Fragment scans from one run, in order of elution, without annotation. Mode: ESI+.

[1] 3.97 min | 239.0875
	239.087 <100>
	227.080 <8>
	221.121 <11>
	198.107 <8>
	196.990 <6>
	184.075 <7>
	163.077 <9>
	105.036 <8>
	91.043 <7>

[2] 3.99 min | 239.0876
	239.090 <100>
	235.133 <7>
	232.046 <18>
	230.928 <25>
	221.115 <12>
	211.048 <14>
	203.096 <15>
	164.085 <20>
	163.076 <43>
	143.101 <14>

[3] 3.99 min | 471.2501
	471.251 <100>
	371.209 <33>
	358.158 <34>
	357.144 <45>
	293.213 <26>
	275.198 <28>
	179.142 <39>
	144.087 <26>
	100.081 <28>
	97.062 <36>

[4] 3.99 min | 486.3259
	486.327 <100>
	458.158 <27>
	447.182 <36>
	444.142 <38>
	425.136 <37>
	407.122 <26>
	271.208 <26>
	213.966 <37>
	190.957 <38>
	103.076 <65>

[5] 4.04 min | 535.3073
	535.307 <100>
	533.314 <10>
	452.273 <6>
	353.175 <7>
	337.103 <6>
	327.289 <6>
	315.126 <6>
	246.108 <6>
	211.149 <6>
	103.073 <7>

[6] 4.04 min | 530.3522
	530.354 <100>
	375.160 <20>
	289.156 <24>
	280.128 <21>
	262.118 <19>
	190.955 <25>
	139.113 <21>
	104.077 <19>
	103.073 <22>
	89.059 <21>

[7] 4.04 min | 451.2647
	451.267 <100>
	449.254 <28>
	433.207 <58>
	335.180 <45>
	309.176 <18>
	282.145 <21>
	268.127 <19>
	261.143 <27>
	209.076 <31>
	142.920 <22>

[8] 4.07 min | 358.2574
	358.257 <100>
	356.284 <19>
	299.139 <18>
	281.083 <20>
	184.075 <20>
	177.096 <22>
	169.063 <21>
	155.141 <18>
	138.142 <21>
	95.081 <20>

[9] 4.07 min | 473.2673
	473.272 <74>
	471.256 <100>
	471.166 <36>
	471.106 <26>
	454.233 <24>
	359.165 <61>
	293.209 <29>
	257.141 <25>
	237.076 <23>
	198.152 <24>

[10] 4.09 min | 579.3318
	579.339 <100>
	554.886 <11>
	445.078 <10>
	274.118 <11>
	252.014 <14>
	248.131 <11>
	229.111 <17>
	170.109 <11>
	155.055 <13>
	153.092 <11>

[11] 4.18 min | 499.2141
	499.218 <100>
	497.267 <14>
	496.274 <8>
	484.165 <11>
	324.195 <8>
	316.262 <8>
	271.110 <7>
	253.033 <8>
	179.046 <14>
	146.109 <9>

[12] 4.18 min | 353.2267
	353.228 <100>
	351.214 <45>
	351.166 <18>
	336.884 <20>
	335.143 <27>
	270.137 <26>
	253.143 <18>
	235.136 <18>
	235.057 <18>
	184.072 <19>

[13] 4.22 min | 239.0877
	239.089 <100>
	222.135 <20>
	203.062 <20>
	193.080 <16>
	183.063 <18>
	163.076 <16>
	105.032 <20>

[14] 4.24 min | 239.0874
	239.089 <100>
	223.056 <18>
	222.153 <15>
	220.935 <15>
	209.034 <21>
	199.098 <28>
	179.049 <27>
	164.080 <20>
	163.074 <60>
	99.082 <20>

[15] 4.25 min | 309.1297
	309.131 <100>
	307.194 <18>
	307.154 <21>
	254.867 <19>
	203.139 <30>
	193.119 <19>
	181.085 <25>
	136.123 <19>
	99.044 <31>
	91.051 <19>

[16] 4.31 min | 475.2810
	475.277 <100>
	473.252 <26>
	473.208 <15>
	455.719 <17>
	423.171 <17>
	390.225 <16>
	279.233 <23>
	279.213 <16>
	164.036 <15>
	161.096 <18>

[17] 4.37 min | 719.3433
	719.345 <100>
	503.222 <10>
	404.074 <10>
	389.194 <10>
	269.132 <10>
	205.196 <11>
	199.108 <11>
	191.073 <12>
	189.112 <17>
	188.068 <10>

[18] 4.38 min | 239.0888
	239.089 <100>
	229.104 <27>
	221.097 <17>
	219.126 <20>
	187.105 <13>
	139.082 <13>
	133.096 <22>
	117.093 <15>
	109.100 <18>
	105.018 <14>

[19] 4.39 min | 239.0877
	239.087 <100>
	236.093 <20>
	219.050 <21>
	215.051 <21>
	195.041 <18>
	185.049 <27>
	167.021 <23>
	163.063 <18>
	159.120 <26>
	149.063 <24>

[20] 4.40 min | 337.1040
	283.133 <71>
	269.224 <74>
	263.077 <97>
	237.153 <66>
	219.070 <68>
	200.088 <74>
	199.058 <95>
	171.112 <68>
	155.136 <87>
	110.071 <100>

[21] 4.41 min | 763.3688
	763.375 <100>
	672.206 <31>
	643.219 <30>
	548.095 <26>
	540.994 <28>
	454.793 <26>
	383.893 <26>
	323.109 <29>
	227.122 <26>
	184.083 <34>

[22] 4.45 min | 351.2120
	351.212 <100>
	349.202 <30>
	277.827 <28>
	236.117 <24>
	220.937 <28>
	189.074 <33>
	173.098 <24>
	139.049 <24>
	132.057 <24>
	121.099 <26>

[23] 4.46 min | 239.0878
	239.087 <100>
	223.089 <14>
	221.032 <14>
	215.106 <15>
	202.110 <22>
	164.838 <7>
	163.119 <24>
	109.062 <19>
	106.037 <20>

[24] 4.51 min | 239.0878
	195.105 <84>
	176.034 <71>
	170.982 <74>
	163.068 <100>
	157.097 <71>
	125.098 <84>
	107.089 <52>
	99.976 <77>

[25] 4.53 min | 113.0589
	113.493 <1>
	113.094 <2>
	113.060 <100>
	113.028 <3>

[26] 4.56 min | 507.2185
	499.001 <14>
	489.177 <13>
	471.176 <15>
	459.686 <13>
	457.144 <15>
	340.130 <13>
	266.109 <15>
	265.105 <100>
	213.099 <13>
	173.132 <14>

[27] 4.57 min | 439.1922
	439.195 <100>
	437.045 <16>
	309.128 <31>
	298.674 <20>
	273.093 <19>
	263.161 <17>
	253.210 <15>
	253.124 <15>
	151.088 <16>
	137.058 <15>

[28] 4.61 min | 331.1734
	329.255 <10>
	312.910 <11>
	305.107 <10>
	288.137 <13>
	269.067 <10>
	207.052 <12>
	163.145 <11>
	149.060 <11>
	113.059 <100>
	108.002 <11>

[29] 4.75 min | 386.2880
	386.291 <100>
	365.701 <13>
	329.125 <13>
	284.257 <12>
	284.219 <19>
	183.174 <15>
	179.102 <11>
	165.161 <13>
	144.103 <22>
	96.090 <19>

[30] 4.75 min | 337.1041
	337.103 <100>
	335.220 <17>
	335.189 <14>
	326.655 <17>
	288.104 <19>
	286.082 <32>
	263.083 <14>
	196.914 <16>
	193.115 <22>
	121.101 <18>

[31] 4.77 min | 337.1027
	337.103 <100>
	335.220 <19>
	327.163 <18>
	319.286 <14>
	269.093 <13>
	233.103 <13>
	229.982 <14>
	219.790 <13>
	218.829 <15>
	147.078 <12>

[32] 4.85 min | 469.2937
	469.294 <100>
	452.241 <43>
	450.333 <95>
	432.311 <51>
	426.275 <40>
	414.303 <59>
	339.267 <40>
	322.259 <44>
	257.189 <38>
	240.207 <39>

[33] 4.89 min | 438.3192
	438.322 <100>
	387.923 <20>
	335.398 <14>
	233.073 <17>
	207.140 <14>
	151.075 <16>
	117.072 <17>
	107.078 <15>
	99.074 <15>
	97.023 <15>

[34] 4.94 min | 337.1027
	337.103 <100>
	335.222 <20>
	335.186 <28>
	328.114 <27>
	318.169 <18>
	317.097 <16>
	264.089 <22>
	263.080 <15>
	207.146 <28>
	202.917 <15>

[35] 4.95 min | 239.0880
	239.088 <100>
	221.186 <17>
	221.144 <32>
	211.048 <5>
	198.092 <17>
	194.904 <22>
	181.061 <35>
	117.089 <20>
	105.067 <11>
	97.105 <30>

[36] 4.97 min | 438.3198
	438.323 <100>
	407.167 <23>
	401.174 <21>
	399.345 <23>
	370.875 <30>
	279.159 <19>
	263.074 <23>
	252.152 <28>
	239.082 <21>
	208.110 <19>

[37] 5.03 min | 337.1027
	337.107 <100>
	335.230 <18>
	335.139 <19>
	308.071 <24>
	307.190 <20>
	261.094 <18>
	242.153 <24>
	223.065 <21>
	125.091 <17>
	113.100 <24>

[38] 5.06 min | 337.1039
	337.102 <100>
	327.138 <18>
	315.147 <15>
	259.087 <15>
	252.282 <19>
	227.062 <16>
	217.144 <18>
	143.103 <14>
	125.100 <14>
	121.101 <20>

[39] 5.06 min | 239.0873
	239.091 <100>
	228.099 <20>
	223.204 <16>
	220.902 <15>
	219.106 <20>
	190.988 <13>
	174.087 <20>
	170.030 <11>
	163.078 <12>
	124.086 <16>

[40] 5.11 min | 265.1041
	265.104 <100>
	245.084 <20>
	239.939 <25>
	141.014 <23>
	136.071 <11>
	110.067 <16>
	105.038 <13>

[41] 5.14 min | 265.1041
	265.102 <100>
	248.086 <17>
	246.092 <26>
	234.074 <20>
	213.104 <20>
	209.022 <19>
	208.933 <24>
	191.056 <33>
	186.058 <20>
	181.147 <27>

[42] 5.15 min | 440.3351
	440.337 <100>
	279.226 <12>
	269.103 <7>
	211.005 <8>
	203.105 <7>
	181.117 <7>
	115.113 <7>
	109.098 <7>
	99.078 <7>
	95.082 <6>

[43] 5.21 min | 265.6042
	245.094 <58>
	205.139 <78>
	203.028 <60>
	185.011 <62>
	172.070 <80>
	167.117 <71>
	141.039 <69>
	135.080 <100>
	128.988 <53>
	117.068 <55>

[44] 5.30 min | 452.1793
	452.181 <100>
	449.178 <21>
	410.957 <28>
	317.091 <21>
	285.130 <30>
	209.074 <22>
	184.037 <22>
	172.088 <24>
	155.099 <29>
	104.106 <20>

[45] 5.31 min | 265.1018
	265.105 <100>
	261.983 <23>
	253.096 <19>
	248.890 <17>
	239.203 <17>

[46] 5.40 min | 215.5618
	204.048 <35>
	197.008 <18>
	195.049 <18>
	178.986 <24>
	161.997 <18>
	160.989 <17>
	155.072 <21>
	129.996 <19>
	105.031 <100>
	91.053 <17>

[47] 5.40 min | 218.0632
	215.023 <57>
	207.155 <10>
	205.048 <13>
	197.012 <21>
	195.050 <16>
	186.044 <9>
	179.002 <13>
	160.990 <19>
	106.036 <24>
	105.033 <100>

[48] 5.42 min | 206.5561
	204.053 <23>
	198.014 <11>
	197.010 <16>
	195.055 <9>
	181.003 <9>
	178.999 <13>
	165.086 <11>
	160.992 <16>
	106.037 <9>
	105.034 <100>

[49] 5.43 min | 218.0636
	215.024 <36>
	197.013 <16>
	196.091 <8>
	195.046 <8>
	190.130 <8>
	178.998 <9>
	161.995 <8>
	160.990 <26>
	130.990 <7>
	105.033 <100>

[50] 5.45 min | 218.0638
	216.022 <24>
	215.021 <38>
	204.053 <39>
	197.007 <60>
	195.077 <25>
	179.001 <25>
	160.993 <46>
	156.090 <25>
	113.058 <31>
	105.033 <100>

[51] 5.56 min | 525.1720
	525.177 <100>
	517.267 <13>
	507.494 <15>
	490.343 <11>
	484.359 <11>
	366.662 <15>
	267.199 <11>
	248.913 <13>
	171.097 <13>
	158.102 <12>

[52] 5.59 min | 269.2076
	269.208 <100>
	258.921 <18>
	252.207 <14>
	251.206 <28>
	230.932 <22>
	123.077 <20>

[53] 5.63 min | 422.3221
	422.327 <100>
	413.238 <25>
	405.165 <28>
	353.223 <25>
	321.285 <25>
	320.292 <64>
	274.177 <25>
	252.941 <33>
	166.024 <24>
	95.079 <24>

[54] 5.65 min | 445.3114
	445.314 <100>
	438.235 <8>
	379.125 <7>
	332.894 <8>
	290.180 <8>
	286.855 <9>
	258.056 <8>
	195.108 <8>
	169.089 <7>
	169.063 <11>

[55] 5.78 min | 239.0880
	239.087 <100>
	237.048 <17>
	221.156 <18>
	212.924 <17>
	202.897 <13>
	176.960 <16>
	163.071 <15>
	116.124 <5>
	109.100 <20>

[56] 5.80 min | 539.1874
	539.187 <100>
	537.355 <14>
	498.498 <15>
	485.306 <11>
	409.179 <12>
	348.244 <11>
	324.202 <11>
	314.670 <11>
	253.146 <11>
	125.060 <14>

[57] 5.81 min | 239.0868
	239.089 <100>
	228.154 <20>
	223.206 <27>
	223.172 <18>
	221.213 <11>
	221.085 <15>
	195.052 <15>
	163.078 <28>
	162.997 <21>

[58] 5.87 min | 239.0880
	239.087 <100>
	222.922 <12>
	221.192 <20>
	163.074 <11>
	149.058 <29>
	139.110 <22>
	105.034 <26>

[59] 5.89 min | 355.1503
	355.151 <100>
	337.239 <20>
	336.336 <27>
	334.261 <20>
	331.185 <23>
	328.670 <24>
	313.181 <23>
	175.000 <22>
	142.941 <23>
	93.069 <28>

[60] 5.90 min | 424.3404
	424.341 <100>
	387.201 <16>
	356.174 <16>
	302.143 <14>
	270.136 <16>
	249.107 <16>
	245.218 <14>
	191.040 <12>
	112.114 <13>
	85.028 <18>

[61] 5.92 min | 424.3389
	424.342 <100>
	405.170 <35>
	403.127 <21>
	369.134 <21>
	263.229 <22>
	178.115 <19>
	176.034 <20>
	143.091 <19>
	133.096 <21>
	107.085 <20>

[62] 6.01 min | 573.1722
	573.174 <100>
	521.133 <7>
	482.826 <6>
	431.159 <7>
	369.148 <5>
	254.161 <6>
	231.083 <6>
	227.128 <5>
	223.136 <6>
	187.105 <6>

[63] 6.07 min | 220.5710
	215.020 <80>
	209.152 <24>
	209.064 <46>
	197.014 <100>
	181.107 <29>
	178.997 <45>
	164.085 <23>
	106.034 <23>
	105.033 <65>
	90.960 <30>

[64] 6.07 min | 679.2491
	677.266 <13>
	407.228 <17>
	366.142 <57>
	365.137 <100>
	342.187 <21>
	338.106 <15>
	337.105 <43>
	267.971 <14>
	247.140 <14>
	241.194 <19>

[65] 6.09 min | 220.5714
	218.069 <22>
	216.029 <20>
	215.022 <100>
	214.987 <16>
	209.066 <49>
	197.011 <22>
	179.004 <16>
	160.114 <22>
	113.996 <20>
	105.033 <76>

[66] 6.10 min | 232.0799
	218.072 <45>
	215.025 <100>
	209.066 <35>
	197.023 <25>
	197.005 <24>
	191.057 <23>
	188.112 <23>
	178.999 <41>
	160.987 <32>
	105.033 <68>

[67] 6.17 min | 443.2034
	443.208 <100>
	435.534 <9>
	432.687 <11>
	427.115 <8>
	291.178 <7>
	284.150 <9>
	239.120 <8>
	101.069 <7>
	97.099 <7>
	85.059 <8>

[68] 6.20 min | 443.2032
	443.204 <100>
	440.392 <10>
	363.308 <17>
	363.247 <17>
	329.190 <9>
	197.130 <8>
	195.124 <10>
	178.120 <9>
	177.117 <9>
	89.063 <9>

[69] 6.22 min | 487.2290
	487.231 <100>
	459.507 <5>
	418.025 <6>
	368.257 <5>
	367.291 <5>
	351.395 <6>
	316.191 <6>
	291.783 <6>
	143.104 <5>
	121.057 <5>

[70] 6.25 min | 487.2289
	487.231 <100>
	485.214 <10>
	467.042 <10>
	409.312 <10>
	408.346 <9>
	390.284 <9>
	314.147 <12>
	187.053 <9>
	107.069 <12>
	89.059 <9>

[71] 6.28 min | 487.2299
	487.230 <100>
	485.220 <5>
	469.192 <5>
	408.343 <5>
	407.337 <11>
	239.149 <8>
	225.128 <5>
	213.073 <6>
	177.111 <5>
	133.082 <11>

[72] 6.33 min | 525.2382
	525.236 <100>
	518.329 <24>
	446.288 <32>
	445.292 <30>
	402.264 <24>
	375.245 <26>
	331.217 <37>
	279.184 <22>
	269.183 <26>
	225.153 <24>

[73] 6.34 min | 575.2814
	575.283 <100>
	573.396 <6>
	573.308 <5>
	572.359 <5>
	568.302 <5>
	538.986 <7>
	495.341 <5>
	471.333 <5>
	455.328 <5>
	385.226 <5>

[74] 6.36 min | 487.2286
	487.230 <100>
	425.291 <19>
	408.351 <34>
	407.338 <33>
	296.167 <21>
	239.152 <29>
	217.144 <18>
	213.218 <18>
	94.039 <20>
	91.072 <20>

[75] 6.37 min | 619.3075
	619.310 <100>
	617.371 <4>
	539.411 <4>
	500.367 <7>
	499.356 <22>
	458.230 <4>
	365.209 <4>
	309.134 <4>
	284.931 <4>
	265.098 <4>

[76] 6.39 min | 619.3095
	619.310 <100>
	617.412 <4>
	530.223 <3>
	524.753 <4>
	499.428 <4>
	499.361 <12>
	478.707 <3>
	446.207 <3>
	442.304 <4>
	239.081 <3>

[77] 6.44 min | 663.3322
	663.336 <100>
	584.463 <7>
	583.451 <7>
	552.394 <6>
	544.391 <12>
	543.384 <16>
	542.947 <6>
	310.204 <7>
	269.182 <7>
	201.002 <5>

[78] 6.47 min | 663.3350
	663.338 <100>
	563.409 <11>
	555.122 <18>
	544.394 <11>
	543.379 <18>
	351.254 <13>
	319.120 <10>
	229.156 <10>
	221.083 <11>
	184.054 <10>

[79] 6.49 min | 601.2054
	601.204 <100>
	545.134 <11>
	530.761 <11>
	518.379 <12>
	455.112 <14>
	452.367 <11>
	346.259 <10>
	233.076 <14>
	197.152 <11>
	123.042 <12>

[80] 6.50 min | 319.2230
	319.222 <100>
	317.128 <29>
	285.238 <41>
	260.918 <31>
	207.195 <24>
	176.151 <47>
	174.087 <28>
	170.842 <27>
	153.094 <26>
	153.006 <28>

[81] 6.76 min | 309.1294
	309.131 <100>
	292.926 <16>
	292.272 <15>
	290.892 <17>
	246.911 <17>
	244.894 <16>
	226.189 <18>
	217.064 <16>
	195.063 <18>
	175.150 <21>

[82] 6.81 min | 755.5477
	752.520 <75>
	751.524 <22>
	273.212 <26>
	215.163 <67>
	175.133 <42>
	158.126 <24>
	157.121 <100>
	117.092 <22>
	115.076 <34>
	99.080 <25>

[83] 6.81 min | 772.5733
	772.572 <100>
	755.024 <13>
	735.489 <18>
	678.401 <12>
	390.284 <12>
	314.165 <14>
	215.163 <17>
	158.132 <12>
	157.124 <13>
	115.077 <18>

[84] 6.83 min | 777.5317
	777.534 <100>
	737.488 <2>
	735.487 <4>
	695.086 <2>
	464.781 <2>
	378.075 <2>
	302.871 <2>
	197.135 <2>
	158.122 <3>
	157.125 <2>

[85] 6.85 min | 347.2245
	347.228 <100>
	318.202 <18>
	307.147 <16>
	290.869 <15>
	232.122 <19>
	231.090 <13>
	204.108 <17>
	203.113 <43>
	191.066 <13>
	143.979 <20>

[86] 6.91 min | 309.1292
	309.132 <100>
	307.222 <18>
	288.040 <13>
	284.042 <9>
	277.067 <10>
	276.875 <9>
	242.944 <9>
	234.867 <13>
	233.158 <11>
	80.948 <12>

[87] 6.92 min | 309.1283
	307.221 <43>
	218.078 <48>
	168.858 <60>
	158.014 <55>
	115.055 <100>

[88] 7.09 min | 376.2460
	376.250 <100>
	263.187 <16>
	238.080 <19>
	232.135 <14>
	196.133 <15>
	195.119 <18>
	174.080 <17>
	173.046 <19>
	145.064 <16>
	115.113 <27>

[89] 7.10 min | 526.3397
	526.340 <100>
	524.366 <17>
	523.602 <31>
	403.230 <33>
	317.230 <18>
	233.162 <17>
	177.116 <18>
	161.121 <18>
	155.181 <17>
	117.090 <29>

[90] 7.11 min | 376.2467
	376.247 <100>
	349.218 <17>
	347.179 <18>
	290.244 <16>
	249.167 <17>
	247.087 <17>
	232.131 <15>
	203.111 <19>
	191.059 <16>
	176.918 <15>

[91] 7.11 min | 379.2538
	377.745 <100>
	352.164 <65>
	348.225 <75>
	249.104 <62>
	204.116 <75>
	203.116 <73>
	121.099 <60>
	121.070 <65>
	117.076 <90>
	81.034 <62>

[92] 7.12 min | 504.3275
	504.325 <100>
	502.374 <25>
	501.373 <48>
	483.404 <14>
	439.248 <14>
	413.282 <14>
	289.153 <14>
	221.142 <13>
	133.087 <21>
	133.068 <16>

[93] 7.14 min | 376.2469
	376.248 <100>
	347.173 <37>
	307.149 <35>
	290.142 <34>
	265.087 <30>
	249.100 <32>
	229.073 <47>
	203.102 <33>
	174.095 <37>
	173.155 <65>

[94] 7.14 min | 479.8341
	477.171 <57>
	471.327 <52>
	468.256 <39>
	397.266 <41>
	306.158 <37>
	290.040 <44>
	285.289 <44>
	188.100 <48>
	177.111 <79>
	133.084 <100>

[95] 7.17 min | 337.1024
	337.105 <100>
	335.300 <12>
	335.249 <19>
	314.900 <13>
	307.865 <13>
	299.839 <13>
	295.345 <23>
	218.855 <16>
	181.061 <18>
	167.949 <18>

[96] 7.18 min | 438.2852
	438.288 <100>
	428.303 <5>
	427.285 <7>
	329.686 <6>
	329.186 <9>
	221.142 <5>
	177.101 <5>
	167.088 <4>
	107.073 <5>
	87.046 <5>

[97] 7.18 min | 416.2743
	416.275 <100>
	413.793 <18>
	413.307 <16>
	343.175 <17>
	333.203 <14>
	188.109 <20>
	133.089 <16>
	117.122 <15>
	85.099 <15>
	85.066 <13>

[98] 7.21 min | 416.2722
	416.272 <100>
	414.326 <75>
	414.270 <23>
	413.764 <26>
	393.208 <21>
	378.415 <17>
	377.203 <30>
	369.132 <21>
	123.037 <22>
	99.116 <26>

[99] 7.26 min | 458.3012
	458.308 <100>
	456.298 <11>
	455.809 <10>
	442.154 <8>
	371.238 <8>
	365.183 <8>
	276.802 <8>
	271.152 <7>
	206.133 <18>
	99.078 <9>

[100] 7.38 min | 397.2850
	371.234 <64>
	291.213 <46>
	176.133 <39>
	175.130 <79>
	174.159 <40>
	173.153 <100>
	117.090 <90>
	115.109 <41>
	101.097 <27>
	76.078 <30>

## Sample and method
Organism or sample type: Homo sapiens
Mass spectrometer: maXis
Study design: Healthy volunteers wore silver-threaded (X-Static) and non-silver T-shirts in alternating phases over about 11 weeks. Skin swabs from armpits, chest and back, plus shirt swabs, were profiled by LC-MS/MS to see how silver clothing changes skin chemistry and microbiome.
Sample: material: skin swab, armpit; method: reverse phase C18, positive ESI, Maxis Impact II; clinical group: healthy; time: Week 5
Data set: Lululemon clothes study
